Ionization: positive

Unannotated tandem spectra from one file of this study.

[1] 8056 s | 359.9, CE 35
strong (>30%): 244.1 286.1 288.0 288.8 299.9 316.1 319.0 336.9 342.0 359.7

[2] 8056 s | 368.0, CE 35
strong (>30%): 344.8 349.7 367.7
medium (5-30%): 177.0 293.9 306.0 308.1 323.9 326.4 344.0

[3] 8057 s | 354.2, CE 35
strong (>30%): 263.9 309.7 330.8 335.9
medium (5-30%): 279.9 284.8 294.1 310.8 313.0 344.4

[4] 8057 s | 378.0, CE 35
strong (>30%): 322.0 333.9 377.6
medium (5-30%): 265.9 317.3 332.8 334.7 336.0 354.7 360.1

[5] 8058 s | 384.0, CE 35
strong (>30%): 359.9 365.9 383.7
medium (5-30%): 309.8 311.4 323.8 339.2 340.1 342.1 374.9

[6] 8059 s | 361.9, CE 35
strong (>30%): 289.8 317.0 317.8 319.0 333.8 343.3 344.1 361.9
medium (5-30%): 245.0 320.0

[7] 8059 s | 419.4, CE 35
strong (>30%): 274.4 329.1 344.9 346.1 374.3 374.9 378.1 395.7 401.1 419.7

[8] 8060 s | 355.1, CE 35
strong (>30%): 285.0
medium (5-30%): 267.1 268.9 284.4 310.9 326.9 331.9 337.0 339.1 354.8

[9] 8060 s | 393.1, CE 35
strong (>30%): 148.9 150.0 278.8 280.0 302.9 334.5 348.9 383.9 392.8
medium (5-30%): 336.9

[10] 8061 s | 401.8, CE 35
strong (>30%): 288.2 330.1 341.2 357.3 358.1 378.8 383.0 384.0 392.4 402.1

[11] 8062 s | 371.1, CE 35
strong (>30%): 327.0 347.8 353.2 361.0 361.8 370.8
medium (5-30%): 298.8 362.6 364.5 365.6

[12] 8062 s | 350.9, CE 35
strong (>30%): 185.0 213.0 214.1 275.0 306.9 327.9 350.7
medium (5-30%): 305.9 322.9 341.1

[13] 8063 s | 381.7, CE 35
strong (>30%): 213.0 245.0 291.1 315.6 325.1 337.1 339.8 352.8 363.0 363.9

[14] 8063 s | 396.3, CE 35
strong (>30%): 278.0 321.8 339.8
medium (5-30%): 332.0 336.1 351.9 352.9 355.0 372.7 378.0

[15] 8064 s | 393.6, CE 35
strong (>30%): 242.3 270.1 288.3 375.1
medium (5-30%): 148.9 212.9 280.9 318.8 337.0 384.0

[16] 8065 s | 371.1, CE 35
strong (>30%): 355.1
medium (5-30%): 370.8
weak (<5%): 128.9 259.0 296.8 329.1 329.9 347.9 353.1 365.7

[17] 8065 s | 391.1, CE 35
strong (>30%): 149.0 279.1 346.3 347.2 347.9 373.1 382.2 390.9
medium (5-30%): 318.1 367.8

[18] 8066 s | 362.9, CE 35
strong (>30%): 245.6 286.2 302.1 304.1 317.9 318.8 319.9 339.8 345.1 362.8

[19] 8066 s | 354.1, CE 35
strong (>30%): 263.9 279.7 330.7 336.2 338.9
medium (5-30%): 282.2 283.2 291.9 294.0 309.9

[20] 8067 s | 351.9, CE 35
strong (>30%): 282.2 333.9
medium (5-30%): 262.0 307.9 309.0 309.9 323.9 327.7 328.7 351.8

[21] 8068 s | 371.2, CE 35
strong (>30%): 355.1
medium (5-30%): 370.8
weak (<5%): 128.8 147.0 258.9 300.6 327.4 329.8 347.7 353.0

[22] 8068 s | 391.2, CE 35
strong (>30%): 149.0 279.1
medium (5-30%): 166.9 319.0 330.9 347.3 348.5 349.9 373.2 382.4

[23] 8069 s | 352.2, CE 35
strong (>30%): 282.2 307.8 334.0 351.9
medium (5-30%): 275.9 292.0 310.0 311.1 324.0 328.8

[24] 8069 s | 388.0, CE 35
strong (>30%): 269.0 271.2 316.0 328.0 344.0 346.1 364.7 369.5 370.3 388.1

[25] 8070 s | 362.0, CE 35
strong (>30%): 290.0 302.0 317.9 318.6 319.9 320.8 333.7 344.0
medium (5-30%): 338.9 361.8

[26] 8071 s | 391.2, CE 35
strong (>30%): 148.9 278.9
medium (5-30%): 166.9 260.2 319.0 347.0 349.9 367.6 373.0 390.9

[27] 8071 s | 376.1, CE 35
strong (>30%): 304.1 316.1 318.1 331.3 332.0 333.2 335.0 352.7 358.0 375.7

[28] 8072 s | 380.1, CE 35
strong (>30%): 289.9 320.1 336.0 351.8 356.7 361.5 362.3
medium (5-30%): 291.8 307.8 323.8

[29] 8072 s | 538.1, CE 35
strong (>30%): 281.1 298.8 299.8 519.9 521.1
medium (5-30%): 282.1 283.1 300.9 416.1
weak (<5%): 417.2

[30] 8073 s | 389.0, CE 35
strong (>30%): 315.4 316.2 327.8 329.0 345.0 347.1 365.7 370.1 371.2 388.8

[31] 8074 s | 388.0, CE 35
strong (>30%): 316.0 328.0 344.0 346.8 364.8 370.1 387.8
medium (5-30%): 314.9 345.9 363.9

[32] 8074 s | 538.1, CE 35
strong (>30%): 281.2 298.8 299.9 520.0 520.9
medium (5-30%): 282.1 283.1 300.8 416.2 519.4

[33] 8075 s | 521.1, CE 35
strong (>30%): 281.0 282.1 299.0 299.8 504.1 505.0
medium (5-30%): 283.0 298.4 300.8 502.9

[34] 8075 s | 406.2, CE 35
strong (>30%): 316.9 332.1 333.5 334.5 345.9 348.0 362.2 364.0 382.8 388.0

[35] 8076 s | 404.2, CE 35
strong (>30%): 247.9 269.7 276.0 314.8 332.0 344.2 361.9 362.9 380.7 386.0

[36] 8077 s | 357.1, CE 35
strong (>30%): 286.7 338.9 356.9
medium (5-30%): 268.0 269.0 284.9 297.0 312.8 333.7 344.9

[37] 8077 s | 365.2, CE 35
strong (>30%): 185.0 213.1 288.3
medium (5-30%): 281.2 307.2 320.9 323.9 341.6 347.0 365.0

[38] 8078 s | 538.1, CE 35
strong (>30%): 298.8 299.9 520.0 521.0
medium (5-30%): 281.2 282.1 283.1 300.9 416.1 417.2

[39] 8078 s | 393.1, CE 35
strong (>30%): 148.9 149.9 279.9 392.8
medium (5-30%): 278.8 337.0 350.9 364.7 374.9 383.5

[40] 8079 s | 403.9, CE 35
strong (>30%): 330.1 331.2 343.1 344.1 361.9 379.7 380.9 385.2 386.1 403.8

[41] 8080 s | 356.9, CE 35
strong (>30%): 268.1 269.0 284.9 286.0 287.0 339.1 356.7
medium (5-30%): 295.8 312.9 338.2

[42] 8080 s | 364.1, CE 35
strong (>30%): 306.1 319.9 363.8
medium (5-30%): 276.0 289.8 291.0 291.9 304.1 340.8 346.1

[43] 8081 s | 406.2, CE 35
strong (>30%): 315.9 330.2 333.9 346.0 348.0 362.1 365.0 382.6 387.7 405.9

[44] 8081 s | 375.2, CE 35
strong (>30%): 300.9 303.0 330.8 331.8 334.0 351.6 357.0 359.2
medium (5-30%): 315.1 315.9

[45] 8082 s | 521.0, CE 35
strong (>30%): 281.1 282.1 299.0 299.7 503.5 504.2
medium (5-30%): 298.3 300.8 416.2 505.1

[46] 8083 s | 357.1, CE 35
strong (>30%): 284.9 286.9 356.8
medium (5-30%): 269.0 270.9 285.9 297.1 316.1 333.9 338.8

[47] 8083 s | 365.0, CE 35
strong (>30%): 185.1 213.0 288.2
medium (5-30%): 281.2 306.1 320.2 321.0 322.1 347.0 365.0

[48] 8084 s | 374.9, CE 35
strong (>30%): 301.9 358.1
medium (5-30%): 313.8 330.1 330.9 331.9 334.0 356.0 357.1 374.8

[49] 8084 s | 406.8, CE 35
strong (>30%): 317.0 317.9 334.8 346.1 348.0 350.9 362.0 364.1 389.2 397.3

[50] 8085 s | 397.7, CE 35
strong (>30%): 321.0 323.0 339.8 340.8 355.8 373.8 379.1 383.1
medium (5-30%): 279.0 310.1

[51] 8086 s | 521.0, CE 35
strong (>30%): 281.0 282.1 298.8 299.9 504.1
medium (5-30%): 283.0 300.8 503.4 505.2
weak (<5%): 416.2

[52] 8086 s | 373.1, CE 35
strong (>30%): 357.1
medium (5-30%): 260.1 312.9 349.8 355.0 363.9 372.8
weak (<5%): 284.9 331.0 331.8

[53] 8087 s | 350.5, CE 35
strong (>30%): 262.2 274.0 290.0 305.9 306.9 307.7 309.0 321.8 326.9 332.0

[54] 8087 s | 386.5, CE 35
strong (>30%): 269.9 310.1 326.2 327.1 329.0 342.1 342.9 344.9 363.0 368.0

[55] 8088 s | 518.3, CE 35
strong (>30%): 442.3 458.1 499.9 503.2
medium (5-30%): 428.0 430.2 446.0 494.9 502.0 518.7

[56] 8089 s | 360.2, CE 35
strong (>30%): 243.9 286.0 300.0 302.2 316.0 319.0 336.7 342.0 359.8
medium (5-30%): 317.1

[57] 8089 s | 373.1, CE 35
strong (>30%): 357.1
medium (5-30%): 128.9 146.8 259.1 259.9 329.0 349.8 354.7 363.8 372.7

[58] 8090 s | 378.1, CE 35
strong (>30%): 322.0 333.2 334.0 359.9
medium (5-30%): 265.9 287.9 304.0 318.0 334.9 336.9

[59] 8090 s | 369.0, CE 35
strong (>30%): 281.2 324.8 327.0 344.9 345.9 350.8 368.7
medium (5-30%): 298.2 328.1 340.8

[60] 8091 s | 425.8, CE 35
strong (>30%): 353.1 368.9 381.9 382.9 384.1 399.5 401.4 407.1 425.9
medium (5-30%): 397.8

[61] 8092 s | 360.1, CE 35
strong (>30%): 244.0 286.0 299.9 303.9 316.1 318.0 319.0 336.8 342.1 359.7

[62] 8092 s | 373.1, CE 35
strong (>30%): 357.1
medium (5-30%): 128.8 146.9 258.8 260.0 349.8 355.0 356.3 363.8 373.0

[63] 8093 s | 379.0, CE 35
strong (>30%): 265.7 318.2 319.2 322.1 323.0 334.2 335.1 355.8 360.5 378.6

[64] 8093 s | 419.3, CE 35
strong (>30%): 330.1 375.7 376.6 377.9 395.7 401.0
medium (5-30%): 292.9 315.5 345.1 364.9

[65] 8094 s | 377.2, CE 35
strong (>30%): 332.2 332.9 333.9 336.0 353.6 359.0 376.8
medium (5-30%): 289.3 301.0 335.0

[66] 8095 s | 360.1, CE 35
strong (>30%): 244.1 285.9 300.0 304.1 316.0 317.9 319.0 336.7 342.1 359.9

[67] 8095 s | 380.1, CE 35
strong (>30%): 289.8 291.9 320.0 324.1 335.9 339.0 351.8 356.8 361.9 379.8

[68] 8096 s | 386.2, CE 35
strong (>30%): 329.0 368.0 385.8
medium (5-30%): 270.1 298.1 326.1 326.9 343.2 345.0 362.8

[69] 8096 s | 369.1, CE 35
strong (>30%): 281.0 298.8 324.9 327.0 328.2 345.8 351.0 368.7
medium (5-30%): 342.8 344.8

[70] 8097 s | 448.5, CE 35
strong (>30%): 432.0
medium (5-30%): 361.4 429.9 431.3
weak (<5%): 344.1 360.3 362.0 403.9 407.0 448.1

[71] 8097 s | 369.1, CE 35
strong (>30%): 298.1 298.8 327.0 328.1 345.8 351.1 368.8
medium (5-30%): 281.1 282.1 324.8

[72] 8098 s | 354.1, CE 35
strong (>30%): 264.2 283.2 293.9 310.1 312.6 330.7 335.4 336.1 353.7
medium (5-30%): 279.8

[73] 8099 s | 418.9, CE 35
strong (>30%): 290.1 358.1 359.3 400.2 401.1 418.8
medium (5-30%): 329.8 344.1 376.4 389.5

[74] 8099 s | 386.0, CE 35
strong (>30%): 326.0 329.3 362.1 362.7 368.1 385.7
medium (5-30%): 280.0 313.3 328.0 371.5

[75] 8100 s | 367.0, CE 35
strong (>30%): 294.9 322.8 325.0 338.8 343.9 349.1 366.8
medium (5-30%): 296.7 310.2 325.9

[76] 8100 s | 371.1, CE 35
strong (>30%): 355.1
weak (<5%): 147.0 240.9 258.9 300.8 311.0 326.9 330.1 347.9 353.0

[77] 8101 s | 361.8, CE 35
strong (>30%): 245.1 288.2 290.1 302.1 303.7 317.0 317.9 343.2 344.1 361.9

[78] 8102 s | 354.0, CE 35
strong (>30%): 264.0 283.2 293.9 312.1 312.9 330.8 335.7 354.1
medium (5-30%): 280.0 282.3

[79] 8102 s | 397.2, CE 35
strong (>30%): 321.0 322.9 340.9 356.0 373.9 379.0 396.8
medium (5-30%): 310.1 339.9 368.7

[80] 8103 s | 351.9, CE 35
strong (>30%): 282.1 310.2 334.1
medium (5-30%): 274.7 292.0 307.0 308.0 328.2 333.2 351.9

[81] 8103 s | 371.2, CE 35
strong (>30%): 355.1
weak (<5%): 128.9 147.0 241.1 259.1 311.3 330.0 347.9 353.1

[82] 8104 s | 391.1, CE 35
strong (>30%): 148.8 279.0
medium (5-30%): 166.9 318.1 319.0 346.7 347.8 349.9 367.4 373.1

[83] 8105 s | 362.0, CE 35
strong (>30%): 288.0 289.6 302.1 304.2 316.9 317.9 319.0 319.8 344.1 361.7

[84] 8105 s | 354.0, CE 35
strong (>30%): 335.7 353.8
medium (5-30%): 263.9 283.2 294.0 310.0 312.9 330.9 336.6 344.8

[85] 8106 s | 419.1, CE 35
strong (>30%): 330.1 344.9 347.0 374.9 375.9 377.9 392.8 395.8 401.2 418.8

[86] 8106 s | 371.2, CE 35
strong (>30%): 355.1
weak (<5%): 128.9 146.9 240.9 259.0 311.0 329.3 347.8 353.2

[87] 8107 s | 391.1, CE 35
strong (>30%): 148.8 166.8 390.7
medium (5-30%): 279.0 330.5 347.0 349.9 367.8 372.9 382.3

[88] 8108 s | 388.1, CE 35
strong (>30%): 315.9 317.1 328.0 343.2 344.0 346.0 346.9 364.7 369.9 371.3

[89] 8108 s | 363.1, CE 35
strong (>30%): 318.9 319.9 322.1 339.8 345.0 362.8
medium (5-30%): 290.9 305.2 320.9 334.8

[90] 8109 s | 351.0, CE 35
strong (>30%): 275.0 307.0 327.7 332.9 350.8
medium (5-30%): 273.0 277.1 306.2 309.8 322.9

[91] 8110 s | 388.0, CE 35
strong (>30%): 272.0 316.0 328.1 343.7 345.0 346.0 346.9 364.8 370.0 387.7

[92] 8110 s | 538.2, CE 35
strong (>30%): 281.1 282.2 298.9 299.8 520.1 520.9
medium (5-30%): 283.0 298.3 300.8 519.3

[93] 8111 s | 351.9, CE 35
strong (>30%): 282.2 334.0 351.9
medium (5-30%): 275.0 291.9 307.9 310.1 326.0 328.9 333.1

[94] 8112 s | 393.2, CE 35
strong (>30%): 148.7 281.1 319.1 321.2 336.9 349.0 350.0 351.9 374.9 392.9

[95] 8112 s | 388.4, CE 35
strong (>30%): 260.0 316.0 328.0 344.0 346.1 346.9 364.7 370.0 371.2
medium (5-30%): 330.1

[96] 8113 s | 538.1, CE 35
strong (>30%): 281.1 298.8 299.8 519.9 521.0
medium (5-30%): 282.1 283.1 300.8 416.1
weak (<5%): 417.0

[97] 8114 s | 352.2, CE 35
strong (>30%): 282.1 334.1
medium (5-30%): 277.9 291.9 295.8 307.8 311.0 323.8 328.8 337.1

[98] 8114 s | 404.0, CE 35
strong (>30%): 276.0 329.7 331.0 332.0 344.0 362.0 362.9 380.5 386.1 404.1

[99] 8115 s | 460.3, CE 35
strong (>30%): 332.0 347.9 369.7 388.1 400.1 418.9 442.0
medium (5-30%): 347.3 415.1 418.1

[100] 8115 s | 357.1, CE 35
strong (>30%): 268.9 286.9 356.8
medium (5-30%): 285.3 286.0 297.0 314.8 316.0 333.8 338.9

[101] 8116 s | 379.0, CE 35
strong (>30%): 266.9 318.4 322.0 323.1 334.0 335.0 369.7 378.7
medium (5-30%): 289.0 361.3

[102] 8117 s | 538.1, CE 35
strong (>30%): 298.9 299.8 519.9 521.0
medium (5-30%): 281.1 282.1 283.1 298.2 300.9 416.2

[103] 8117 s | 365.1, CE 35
strong (>30%): 185.1 213.0 288.2 320.9 323.9 347.1 364.9
medium (5-30%): 245.1 307.0 321.9

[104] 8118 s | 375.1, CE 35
strong (>30%): 300.8 330.9 331.9 333.9 351.3 351.9 357.0 359.0 374.8
medium (5-30%): 316.0

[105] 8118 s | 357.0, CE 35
strong (>30%): 285.0 286.0 287.1 339.1 356.8
medium (5-30%): 269.1 297.0 312.7 316.1 333.8

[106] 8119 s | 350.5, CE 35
strong (>30%): 273.9 274.9 276.0 290.1 305.8 307.0 308.0 309.0 326.7 332.0

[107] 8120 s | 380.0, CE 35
strong (>30%): 307.9 322.9 324.0 335.9 338.1 351.8 356.8 361.6 362.2 379.8

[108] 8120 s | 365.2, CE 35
strong (>30%): 185.0 213.1 245.0 288.4 307.1 321.0 324.0 336.8 341.9 347.2

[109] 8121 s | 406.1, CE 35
strong (>30%): 315.9 317.0 333.3 334.5 346.1 362.0 364.1 387.5 396.5 406.0

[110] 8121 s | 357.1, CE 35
strong (>30%): 286.9 356.7
medium (5-30%): 269.1 284.9 286.1 296.8 315.0 315.9 333.7 338.9

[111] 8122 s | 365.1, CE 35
strong (>30%): 185.0 213.0 288.3 319.9 320.9 321.9 347.1 364.9
medium (5-30%): 305.3 341.9

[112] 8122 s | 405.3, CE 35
strong (>30%): 330.7 345.0 364.0 381.7 387.2 405.0
medium (5-30%): 314.8 333.0 360.9 395.8

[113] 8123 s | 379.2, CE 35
strong (>30%): 266.7 288.9 323.1 378.9
medium (5-30%): 307.9 319.2 335.0 337.8 360.9 366.9

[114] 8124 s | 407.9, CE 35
strong (>30%): 317.9 335.5 407.9
medium (5-30%): 317.2 319.0 334.2 346.9 366.0 389.0 390.0

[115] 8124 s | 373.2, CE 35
strong (>30%): 357.2
medium (5-30%): 312.6 329.0 331.9 349.8 355.1 372.8
weak (<5%): 240.9 260.0 298.9

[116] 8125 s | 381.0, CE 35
strong (>30%): 291.1 321.1 339.0 352.6 362.9 380.8
medium (5-30%): 325.1 336.7 354.8 357.5

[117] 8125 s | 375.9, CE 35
strong (>30%): 247.0 316.1 330.7 331.9 333.0 347.8 357.4 358.1 359.1 375.9

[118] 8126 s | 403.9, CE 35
strong (>30%): 275.1 330.1 331.1 344.2 362.2 362.9 379.9 385.4 386.2 403.6
